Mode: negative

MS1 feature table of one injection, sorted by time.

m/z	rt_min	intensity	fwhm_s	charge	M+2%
891.224	5.37	7.1e0	5	-	-
761.270	5.38	1.9e1	3	-	-
767.324	5.38	3.0e0	5	-	-
758.230	5.39	8.1e0	3	-	-
463.093	5.39	7.1e0	5	-	-
840.325	5.39	4.1e0	3	-	-
206.975	5.40	1.6e1	6	-	-
103.924	5.40	1.1e1	6	-	-
856.327	5.40	5.1e0	3	-	-
164.055	5.40	7.5e0	6	-	-
112.982	5.40	5.1e0	3	-	-
135.111	5.40	5.1e0	3	-	-
179.107	5.41	2.8e1	6	-	-
708.096	5.42	2.1e1	7	-	-
128.932	5.42	3.0e0	5	-	-
102.949	5.43	2.5e1	30	-	-
117.931	5.43	1.0e1	2	-	-
409.199	5.43	8.1e0	5	-	-
463.100	5.43	6.1e0	5	-	-
737.096	5.44	3.4e1	3	-	-
693.102	5.44	2.5e1	4	-	-
349.088	5.44	1.4e1	4	-	-
747.275	5.44	8.1e0	4	-	-
174.878	5.44	8.1e0	5	-	-
218.857	5.44	5.8e0	5	-	-
190.870	5.44	3.0e0	3	-	-
162.979	5.45	1.4e1	8	-	-
146.941	5.45	9.2e0	2	-	-
629.124	5.45	9.1e0	4	-	-
119.000	5.45	5.1e0	3	-	-
118.930	5.45	4.1e0	4	-	-
439.073	5.45	7.3e0	4	-	-
173.869	5.46	7.1e0	5	-	-
134.878	5.46	3.0e0	4	-	-
681.370	5.47	3.7e1	6	-	-
683.363	5.47	1.5e1	5	-	-
387.145	5.47	1.1e1	4	-	-
183.015	5.50	1.3e1	4	-	-
468.143	5.50	5.1e0	3	-	-
759.248	5.51	2.2e1	8	-	-
519.320	5.51	1.1e1	4	-	-
125.873	5.51	1.0e1	5	-	-
521.326	5.51	7.1e0	4	-	-
206.971	5.51	2.1e1	4	-	-
115.922	5.51	1.7e1	16	-	-
677.137	5.52	3.4e1	3	-	-
223.058	5.52	1.7e1	2	-	-
112.982	5.52	5.1e0	5	-	-
535.306	5.53	1.8e1	2	-	-
125.092	5.53	7.1e0	3	-	-
174.875	5.53	6.1e0	4	-	-
262.855	5.53	5.1e0	6	-	-
103.922	5.55	1.5e1	5	-	-
146.941	5.55	1.1e1	2	-	-
761.294	5.55	5.1e0	4	-	-
677.125	5.56	3.2e1	6	-	-
757.236	5.57	2.9e1	3	-	-
223.054	5.58	1.3e1	4	-	-
112.985	5.58	1.1e1	7	-	-
137.007	5.59	3.8e1	9	-	-
183.020	5.59	1.7e1	5	-	-
125.900	5.59	6.1e0	3	-	-
677.142	5.60	3.1e1	8	-	-
594.166	5.60	7.1e0	2	-	-
117.925	5.62	1.3e1	6	-	-
125.873	5.62	1.1e1	6	-	-
190.933	5.62	7.1e0	4	-	-
101.941	5.62	4.6e0	5	-	-
523.352	5.64	3.5e1	6	1	-
162.984	5.64	1.1e1	5	-	-
711.230	5.64	6.1e0	4	-	-
405.208	5.64	3.0e0	4	-	-
145.933	5.65	1.3e1	4	-	-
114.932	5.65	7.1e0	7	-	-
206.975	5.66	2.4e1	8	-	-
388.173	5.67	5.1e0	2	-	-
445.122	5.68	3.0e0	3	-	-
118.995	5.69	9.1e0	4	-	-
795.282	5.69	7.1e0	4	-	-
123.900	5.69	6.6e0	9	-	-
577.328	5.69	4.1e0	5	-	-
175.873	5.69	3.0e0	7	-	-
510.094	5.70	3.6e1	6	-	-
162.980	5.70	1.1e1	3	-	-
554.104	5.72	5.1e0	5	-	-
663.252	5.72	2.5e1	5	-	-
546.109	5.72	1.0e1	4	-	-
521.132	5.73	3.2e1	5	-	-
162.985	5.73	1.4e1	3	-	-
648.306	5.73	3.0e0	5	-	-
717.089	5.74	2.1e1	7	-	-
695.095	5.74	1.2e1	4	-	-
780.315	5.74	8.1e0	5	-	-
607.157	5.75	1.8e1	3	-	-
756.072	5.75	5.1e0	3	-	-
757.082	5.75	4.1e0	4	-	-
178.978	5.76	9.1e0	3	-	-
693.111	5.77	3.0e1	5	-	-
462.099	5.77	2.4e1	5	-	-
127.874	5.78	5.1e0	6	-	-
732.070	5.78	8.8e0	3	-	-
681.036	5.78	4.1e0	5	-	-
103.922	5.79	1.8e1	2	-	-
115.921	5.79	1.8e1	6	-	-
134.989	5.79	1.0e1	6	-	-
777.347	5.79	7.1e0	4	-	-
114.935	5.79	6.6e0	3	-	-
117.931	5.80	1.2e1	7	-	-
809.306	5.81	7.1e0	3	-	-
183.014	5.82	1.8e1	7	-	-
127.872	5.85	8.1e0	3	-	-
821.271	5.87	6.1e0	7	-	-
178.982	5.88	1.3e1	6	-	-
206.968	5.89	1.5e1	5	-	-
103.922	5.89	8.2e0	4	-	-
134.992	5.89	1.3e1	2	-	-
125.873	5.89	1.1e1	5	-	-
133.017	5.89	9.1e0	5	-	-
178.976	5.91	9.8e0	4	-	-
125.906	5.91	6.1e0	4	-	-
537.340	5.92	7.4e0	6	-	-
100.934	5.93	1.1e1	6	-	-
678.136	5.94	1.3e1	6	-	-
146.938	5.94	9.1e0	7	-	-
145.932	5.95	1.1e1	2	-	-
835.346	5.96	2.5e1	5	-	-
959.280	5.96	1.8e1	3	-	-
523.013	5.98	9.3e0	3	-	-
603.995	5.98	9.1e0	4	-	-
1121.157	5.98	8.1e0	5	-	-
1026.308	5.98	5.1e0	4	-	-
534.037	5.99	2.6e1	6	-	-
226.875	5.99	2.0e1	4	-	-
626.985	5.99	1.7e1	3	-	-
567.003	5.99	1.3e1	4	-	-
479.615	5.99	8.8e0	2	-	-
478.639	5.99	8.3e0	3	-	-
519.083	6.00	1.1e1	5	-	-
548.045	6.00	3.3e1	8	-	-
248.851	6.00	3.3e1	3	-	-
496.094	6.00	3.2e1	5	-	-
531.021	6.00	1.9e1	7	-	-
1502.241	6.00	1.1e1	4	-	-
1002.282	6.00	6.1e0	3	-	-
152.895	6.01	2.6e1	4	-	-
1023.116	6.01	2.5e1	5	-	-
926.189	6.01	1.7e1	4	-	-
527.023	6.01	9.5e0	4	-	-
474.094	6.02	3.4e1	6	-	-
560.063	6.02	2.3e1	5	-	-
1017.155	6.02	1.2e1	5	-	-
179.886	6.02	1.1e1	9	-	-
1121.157	6.02	8.1e0	5	-	-
571.033	6.03	3.8e1	4	1	-
625.007	6.03	1.9e1	8	-	-
430.116	6.04	3.2e1	6	-	-
115.921	6.04	2.5e1	14	-	-
341.103	6.04	1.7e1	3	-	-
400.005	6.04	7.1e0	5	-	-
353.106	6.05	2.6e1	5	-	-
662.994	6.05	1.6e1	5	-	-
478.777	6.05	1.0e1	3	-	-
545.113	6.05	8.1e0	3	-	-
676.954	6.05	5.1e0	3	-	-
521.341	6.05	1.7e1	6	-	-
183.013	6.06	2.0e1	7	-	-
545.019	6.06	1.6e1	3	-	-
522.337	6.07	9.1e0	5	-	-
101.023	6.07	5.1e0	5	-	-
100.934	6.09	1.1e1	6	-	-
520.315	6.09	1.0e1	5	-	-
162.985	6.12	8.6e0	4	-	-
678.115	6.12	6.1e0	4	-	-
101.923	6.12	3.3e0	5	-	-
521.330	6.13	2.3e1	8	-	-
134.990	6.13	1.0e1	10	-	-
102.947	6.14	2.3e1	9	-	-
136.907	6.14	6.1e0	4	-	-
103.921	6.15	1.9e1	2	-	-
183.020	6.15	1.2e1	7	-	-
134.892	6.15	5.8e0	4	-	-
206.974	6.18	2.0e1	5	-	-
173.868	6.18	9.7e0	4	-	-
114.946	6.18	7.1e0	5	-	-
190.929	6.18	6.2e0	3	-	-
134.868	6.19	6.1e0	3	-	-
596.129	6.20	3.0e0	3	-	-
565.347	6.21	7.1e0	5	-	-
152.904	6.22	1.0e1	5	-	-
144.925	6.22	7.2e0	6	-	-
127.869	6.22	7.1e0	4	-	-
103.921	6.24	1.5e1	4	-	-
146.935	6.24	1.2e1	7	-	-
594.166	6.24	6.1e0	5	-	-
493.125	6.27	1.7e1	4	-	-
690.087	6.27	1.3e1	4	-	-
667.392	6.27	1.2e1	4	-	-
691.100	6.27	1.3e1	4	-	-
134.987	6.27	1.1e1	11	-	-
262.867	6.27	5.1e0	5	-	-
114.933	6.28	7.1e0	6	-	-
939.378	6.28	4.1e0	4	-	-
183.014	6.30	1.7e1	4	-	-
676.267	6.31	3.0e0	4	-	-
520.316	6.32	1.6e1	6	-	-
125.874	6.32	1.4e1	9	-	-
146.938	6.34	1.5e1	2	-	-
593.178	6.34	9.1e0	3	-	-
218.862	6.35	1.1e1	9	-	-
115.921	6.37	2.3e1	19	-	-
179.104	6.37	2.2e1	4	-	-
115.003	6.37	6.1e0	5	-	-
145.926	6.38	1.3e1	2	-	-
114.940	6.38	9.1e0	4	-	-
641.117	6.38	2.4e1	6	-	-
185.040	6.38	1.6e1	3	-	-
677.139	6.38	9.8e0	7	-	-
173.870	6.38	8.7e0	5	-	-
640.105	6.39	2.8e1	8	-	-
206.975	6.39	2.3e1	4	-	-
453.209	6.39	9.1e0	5	-	-
223.093	6.40	8.1e0	5	-	-
605.357	6.41	1.6e1	4	-	-
162.980	6.41	1.3e1	4	-	-
146.944	6.41	1.0e1	5	-	-
118.994	6.43	8.1e0	7	-	-
144.927	6.44	7.9e0	5	-	-
476.109	6.44	1.9e1	5	-	-
206.972	6.44	1.8e1	10	-	-
438.032	6.44	1.3e1	2	-	-
127.868	6.44	1.0e1	5	-	-
137.900	6.44	3.0e0	5	-	-
134.987	6.45	1.6e1	3	-	-
146.936	6.45	1.4e1	5	-	-
190.882	6.46	4.1e0	5	-	-
605.348	6.47	1.7e1	6	-	-
100.934	6.48	1.8e1	11	-	-
165.904	6.48	5.1e0	5	-	-
623.192	6.49	3.4e1	5	-	-
118.990	6.49	6.0e0	4	-	-
162.985	6.50	1.6e1	12	-	-
145.932	6.50	1.2e1	6	-	-
190.924	6.51	6.1e0	6	-	-
206.977	6.52	1.7e1	7	-	-
162.980	6.53	1.2e1	5	-	-
178.977	6.53	9.1e0	5	-	-
172.870	6.53	8.1e0	5	-	-
115.920	6.54	2.4e1	20	-	-
173.866	6.54	1.0e1	3	-	-
101.939	6.54	9.3e0	6	-	-
117.928	6.55	1.7e1	14	-	-
112.983	6.57	7.1e0	10	-	-
100.927	6.58	1.1e1	6	-	-
134.895	6.58	7.5e0	4	-	-
127.869	6.60	1.0e1	5	-	-
101.929	6.60	6.1e0	3	-	-
603.337	6.60	2.0e1	3	-	-
605.334	6.60	1.0e1	3	-	-
102.949	6.62	2.7e1	35	-	-
179.107	6.64	7.1e0	6	-	-
173.870	6.65	9.7e0	5	-	-
575.289	6.65	4.1e0	3	-	-
183.019	6.66	1.4e1	9	-	-
125.928	6.66	9.9e0	4	-	-
218.871	6.66	7.2e0	5	-	-
100.933	6.67	1.6e1	19	-	-
145.932	6.67	1.5e1	5	-	-
103.923	6.67	1.3e1	3	-	-
187.982	6.67	3.0e0	5	-	-
490.122	6.68	3.3e1	4	1	-
134.991	6.70	1.2e1	4	-	-
134.893	6.71	9.1e0	7	-	-
127.870	6.71	1.6e1	5	-	-
534.079	6.71	1.6e1	4	-	-
352.861	6.71	9.1e0	2	-	-
103.918	6.72	9.8e0	4	-	-
125.924	6.73	4.1e0	4	-	-
178.978	6.74	1.0e1	4	-	-
174.885	6.74	9.1e0	7	-	-
146.938	6.75	1.7e1	10	-	-
125.879	6.76	2.6e1	3	-	-
117.931	6.76	1.5e1	6	-	-
605.328	6.77	7.1e0	4	-	-
218.861	6.77	6.1e0	4	-	-
127.874	6.77	1.9e1	4	-	-
145.929	6.77	1.0e1	6	-	-
101.941	6.77	9.8e0	4	-	-
134.988	6.78	1.4e1	6	-	-
262.853	6.81	1.0e1	4	-	-
446.128	6.82	7.5e0	4	-	-
501.283	6.82	7.1e0	4	-	-
102.953	6.83	2.4e1	5	-	-
206.972	6.85	2.0e1	6	-	-
145.936	6.85	9.1e0	4	-	-
162.982	6.86	1.4e1	9	-	-
115.923	6.87	2.3e1	6	-	-
117.926	6.87	1.5e1	4	-	-
125.930	6.87	8.2e0	5	-	-
147.890	6.87	4.6e0	8	-	-
115.919	6.88	2.4e1	6	-	-
114.934	6.88	5.7e0	3	-	-
178.976	6.88	8.1e0	4	-	-
146.940	6.89	1.5e1	5	-	-
103.918	6.89	1.3e1	3	-	-
446.133	6.90	1.1e1	4	-	-
563.336	6.90	7.1e0	4	-	-
479.246	6.92	1.6e1	6	-	-
144.928	6.92	1.1e1	4	-	-
125.875	6.93	2.0e1	6	-	-
677.132	6.93	1.2e1	4	-	-
101.940	6.94	1.0e1	3	-	-
130.883	6.95	5.1e0	5	-	-
707.284	6.97	8.1e0	3	-	-
100.937	6.98	1.5e1	5	-	-
173.866	6.99	9.8e0	5	-	-
178.980	6.99	8.1e0	3	-	-
112.989	6.99	6.1e0	5	-	-
141.866	7.00	7.1e0	3	-	-
145.937	7.01	8.1e0	3	-	-
118.930	7.01	7.1e0	7	-	-
129.933	7.01	3.0e0	4	-	-
127.870	7.03	1.7e1	11	-	-
272.785	7.03	8.1e0	7	-	-
129.875	7.03	4.1e0	6	-	-
115.921	7.04	2.5e1	7	-	-
151.874	7.04	3.0e0	3	-	-
174.883	7.04	1.3e1	2	-	-
136.905	7.04	5.6e0	5	-	-
117.928	7.05	1.8e1	9	-	-
123.901	7.05	7.1e0	5	-	-
134.987	7.06	1.1e1	3	-	-
100.932	7.07	1.4e1	10	-	-
128.927	7.07	4.1e0	7	-	-
206.974	7.08	2.1e1	8	-	-
103.920	7.08	1.5e1	7	-	-
162.978	7.08	1.0e1	10	-	-
791.417	7.09	4.1e0	3	-	-
117.931	7.09	1.7e1	12	-	-
190.926	7.09	1.0e1	4	-	-
543.316	7.09	5.1e0	4	-	-
188.905	7.09	5.1e0	4	-	-
126.879	7.09	3.0e0	4	-	-
128.877	7.09	2.0e0	6	-	-
134.893	7.10	1.0e1	7	-	-
137.008	7.11	3.5e1	6	-	-
173.873	7.11	2.0e1	7	-	-
613.262	7.11	8.1e0	3	-	-
114.934	7.11	8.1e0	5	-	-
115.924	7.12	2.2e1	4	-	-
159.866	7.12	5.1e0	4	-	-
115.920	7.13	2.9e1	8	-	-
206.967	7.13	1.1e1	4	-	-
183.011	7.14	1.8e1	4	-	-
145.927	7.14	9.1e0	6	-	-
123.904	7.14	8.1e0	3	-	-
188.852	7.14	6.1e0	4	-	-
100.936	7.15	1.7e1	2	-	-
135.900	7.15	8.1e0	7	-	-
101.938	7.16	1.1e1	13	-	-
136.897	7.17	7.1e0	6	-	-
561.337	7.17	6.1e0	5	-	-
143.867	7.17	6.1e0	6	-	-
160.840	7.18	1.1e1	5	-	-
144.920	7.19	1.5e1	2	-	-
157.864	7.20	8.1e0	4	-	-
134.989	7.20	1.4e1	9	-	-
115.923	7.21	3.0e1	6	-	-
114.937	7.22	1.1e1	4	-	-
112.990	7.22	5.1e0	3	-	-
125.875	7.23	2.2e1	13	-	-
103.922	7.23	1.3e1	6	-	-
122.891	7.23	9.0e0	3	-	-
216.866	7.23	6.2e0	4	-	-
128.928	7.23	4.1e0	4	-	-
102.948	7.24	2.8e1	8	-	-
101.946	7.26	7.6e0	2	-	-
296.787	7.26	2.0e0	5	-	-
117.927	7.26	1.7e1	3	-	-
174.878	7.26	1.0e1	9	-	-
100.933	7.27	2.0e1	11	-	-
112.985	7.27	5.5e0	4	-	-
512.702	7.27	3.0e0	2	-	-
187.855	7.28	6.1e0	4	-	-
206.973	7.29	2.1e1	13	-	-
161.872	7.29	8.2e0	4	-	-
216.853	7.29	5.1e0	2	-	-
121.911	7.29	3.0e0	5	-	-
183.017	7.30	2.1e1	9	-	-
156.893	7.30	3.0e0	4	-	-
352.837	7.31	4.1e0	5	-	-
103.920	7.31	1.6e1	3	-	-
146.935	7.33	1.9e1	11	-	-
197.798	7.33	3.4e0	4	-	-
133.019	7.33	3.0e0	4	-	-
145.926	7.34	1.1e1	5	-	-
199.858	7.34	7.1e0	3	-	-
127.933	7.35	3.0e0	6	-	-
102.952	7.37	2.2e1	8	-	-
457.107	7.37	5.1e0	3	-	-
173.875	7.37	1.4e1	4	-	-
